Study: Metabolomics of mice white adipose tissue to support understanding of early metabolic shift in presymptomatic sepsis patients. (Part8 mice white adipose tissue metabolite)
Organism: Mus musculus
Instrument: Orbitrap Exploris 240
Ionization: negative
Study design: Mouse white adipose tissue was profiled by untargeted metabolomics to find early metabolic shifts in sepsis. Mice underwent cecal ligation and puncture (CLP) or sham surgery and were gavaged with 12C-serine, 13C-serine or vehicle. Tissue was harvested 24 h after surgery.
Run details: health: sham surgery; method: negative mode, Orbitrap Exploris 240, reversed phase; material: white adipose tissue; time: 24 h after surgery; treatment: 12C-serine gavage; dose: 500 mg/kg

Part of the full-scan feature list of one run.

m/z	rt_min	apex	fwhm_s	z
126.874	13.26	4.4e4	90	-
128.871	13.26	3.3e4	13	-
488.778	13.26	3.2e4	8	-
522.776	13.26	2.7e4	8	-
238.858	13.27	4.5e4	3	-
672.780	13.27	4.1e4	97	-
299.824	13.27	4.1e4	10	-
418.846	13.27	3.1e4	9	-
186.114	13.27	3.1e4	10	-
557.871	13.27	3.1e4	20	-
594.838	13.27	2.9e4	14	-
306.908	13.27	2.8e4	7	-
654.806	13.28	4.8e4	71	-
257.920	13.28	4.3e4	32	-
343.893	13.28	3.4e4	7	-
556.791	13.28	2.7e4	9	-
263.866	13.29	5.0e4	62	-
83.931	13.29	4.3e4	7	-
285.853	13.29	3.5e4	26	-
342.825	13.29	3.1e4	6	-
219.950	13.30	1.1e5	7	-
102.933	13.30	6.3e4	3	-
218.952	13.30	4.1e4	37	-
348.839	13.30	3.5e4	30	-
178.949	13.30	3.5e4	7	-
591.762	13.30	2.8e4	3	-
199.887	13.31	4.8e4	131	-
541.824	13.31	3.7e4	9	-
162.933	13.31	3.4e4	8	-
261.881	13.31	3.3e4	7	-
495.792	13.31	3.0e4	4	-
172.894	13.32	4.6e4	57	-
538.801	13.32	3.8e4	33	-
679.705	13.32	3.6e4	13	-
327.906	13.32	3.2e4	15	-
191.843	13.32	2.7e4	5	-
790.698	13.32	2.7e4	5	-
175.962	13.34	6.0e4	11	-
181.977	13.34	3.4e4	14	-
308.864	13.35	4.3e4	9	-
178.904	13.35	3.9e4	20	-
488.808	13.35	3.2e4	10	-
321.872	13.35	3.1e4	10	-
100.953	13.36	3.6e4	10	-
119.033	13.36	2.9e4	10	-
477.778	13.37	3.1e4	22	-
318.891	13.37	2.7e4	6	-
133.904	13.38	4.1e4	187	-
372.901	13.38	3.9e4	10	-
394.817	13.38	3.1e4	26	-
532.810	13.38	3.0e4	7	-
262.858	13.38	2.9e4	14	-
157.863	13.39	2.9e4	5	-
598.779	13.39	2.9e4	10	-
215.862	13.39	2.9e4	5	-
522.776	13.39	2.7e4	7	-
468.816	13.40	3.7e4	22	-
228.897	13.40	3.5e4	8	-
266.896	13.40	3.3e4	4	-
414.851	13.40	3.1e4	7	-
454.135	13.40	3.0e4	16	-
527.808	13.40	3.0e4	3	-
256.867	13.40	2.9e4	4	-
174.961	13.40	2.6e4	10	-
114.949	13.41	3.2e4	6	-
179.903	13.41	3.1e4	8	-
105.017	13.41	3.0e4	7	-
209.928	13.41	2.9e4	7	-
690.749	13.42	3.2e4	16	-
516.823	13.42	3.1e4	5	-
136.872	13.42	2.7e4	5	-
219.951	13.43	1.0e5	10	-
227.887	13.43	2.7e4	7	-
336.846	13.43	2.6e4	9	-
102.934	13.44	8.9e4	7	-
481.793	13.44	3.5e4	8	-
176.949	13.44	3.2e4	15	-
134.875	13.44	3.1e4	4	-
337.876	13.44	3.0e4	15	-
437.814	13.44	2.8e4	7	-
118.993	13.46	4.2e4	49	-
518.831	13.47	4.9e4	36	-
342.854	13.47	4.6e4	76	-
616.768	13.47	3.4e4	7	-
159.947	13.47	3.0e4	3	-
452.923	13.47	2.8e4	9	-
193.997	13.47	2.6e4	6	-
624.755	13.48	4.5e4	80	-
426.103	13.48	2.7e4	7	-
606.734	13.49	2.8e4	11	-
152.978	13.49	2.7e4	7	-
193.839	13.49	2.6e4	5	-
203.074	13.50	3.9e4	12	-
181.907	13.50	3.7e4	11	-
526.810	13.50	3.3e4	3	-
501.860	13.50	2.9e4	5	-
539.825	13.50	2.7e4	11	-
219.951	13.51	1.1e5	15	-
241.914	13.51	5.4e4	18	-
83.931	13.51	5.2e4	11	-
